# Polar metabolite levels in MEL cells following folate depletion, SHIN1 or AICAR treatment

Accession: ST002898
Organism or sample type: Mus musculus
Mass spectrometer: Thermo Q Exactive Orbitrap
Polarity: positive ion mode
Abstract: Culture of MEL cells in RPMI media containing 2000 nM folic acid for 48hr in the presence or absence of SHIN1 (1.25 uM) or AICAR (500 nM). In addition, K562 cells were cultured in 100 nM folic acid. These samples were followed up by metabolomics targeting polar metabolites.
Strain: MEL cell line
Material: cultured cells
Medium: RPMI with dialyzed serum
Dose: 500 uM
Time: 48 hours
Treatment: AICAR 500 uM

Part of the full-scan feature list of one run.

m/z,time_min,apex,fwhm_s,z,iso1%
528.779,18.28,6.5e5,10,1,4
346.838,18.28,2.5e5,10,-,-
460.745,18.30,6.1e5,9,1,3
384.794,18.30,4.9e5,13,1,10
504.735,18.30,4.7e5,9,1,2
542.691,18.30,4.3e5,10,-,-
628.735,18.30,3.8e5,11,-,-
566.735,18.30,3.2e5,9,-,-
164.898,18.30,2.9e5,19,-,-
382.796,18.30,1.7e6,13,-,-
96.928,18.32,1.6e6,9,-,-
218.866,18.32,1.3e6,17,-,-
420.752,18.32,9.8e5,10,-,-
444.796,18.32,8.0e5,10,1,7
138.920,18.32,6.1e5,30,-,-
482.753,18.32,5.7e5,12,1,5
606.754,18.32,5.2e5,13,-,-
644.709,18.32,3.1e5,13,-,-
476.719,18.32,2.9e5,13,-,-
520.709,18.32,2.7e5,13,-,-
360.814,18.33,1.1e6,14,1,4
422.750,18.33,3.1e5,13,-,-
322.858,18.33,2.7e5,17,-,-
260.858,18.35,1.3e6,14,-,-
398.770,18.35,1.1e6,15,1,5
460.770,18.35,7.1e5,16,-,-
544.754,18.35,5.6e5,12,-,-
498.727,18.35,3.7e5,13,-,-
160.896,18.35,3.5e5,9,-,-
160.909,18.35,3.5e5,16,-,-
262.856,18.35,3.1e5,14,-,-
582.709,18.35,2.6e5,13,-,-
558.664,18.35,2.5e5,14,-,-
354.780,18.35,1.5e6,16,1,2
462.768,18.35,2.4e5,15,-,-
560.727,18.37,4.1e5,16,-,-
660.683,18.37,3.0e5,14,-,-
176.869,18.37,2.6e5,13,-,-
178.880,18.37,2.5e5,17,-,-
232.842,18.42,2.1e6,16,-,-
276.832,18.42,1.6e6,14,1,4
96.928,18.42,1.6e6,13,-,-
234.840,18.42,6.2e5,16,-,-
180.872,18.42,6.2e5,19,-,-
436.726,18.42,4.6e5,14,-,-
622.727,18.42,3.9e5,16,-,-
376.788,18.42,1.2e6,13,1,5
316.785,18.42,1.1e6,13,-,-
414.744,18.42,5.8e5,13,1,6
476.745,18.42,5.0e5,12,1,7
370.754,18.44,6.4e5,13,1,2
338.832,18.44,4.2e5,13,-,-
243.981,18.49,5.8e5,31,-,-
277.095,18.51,2.8e5,37,-,-
198.923,18.54,2.5e5,29,-,-
251.055,18.56,3.0e5,35,-,-
252.049,18.57,3.1e5,38,-,-
171.149,18.76,8.5e5,67,-,-
266.866,18.84,3.4e5,18,-,-
89.107,18.91,4.2e5,82,-,-
250.892,19.01,3.7e5,18,1,5
234.918,19.01,3.5e5,45,-,-
290.884,19.01,2.5e5,12,-,-
171.149,19.36,1.1e6,72,-,-
123.055,19.36,3.5e5,61,-,-
144.928,19.41,5.0e5,43,-,-
189.179,19.44,1.9e6,115,-,-
104.071,19.84,4.0e5,70,1,6
104.071,20.28,4.2e5,15,-,-
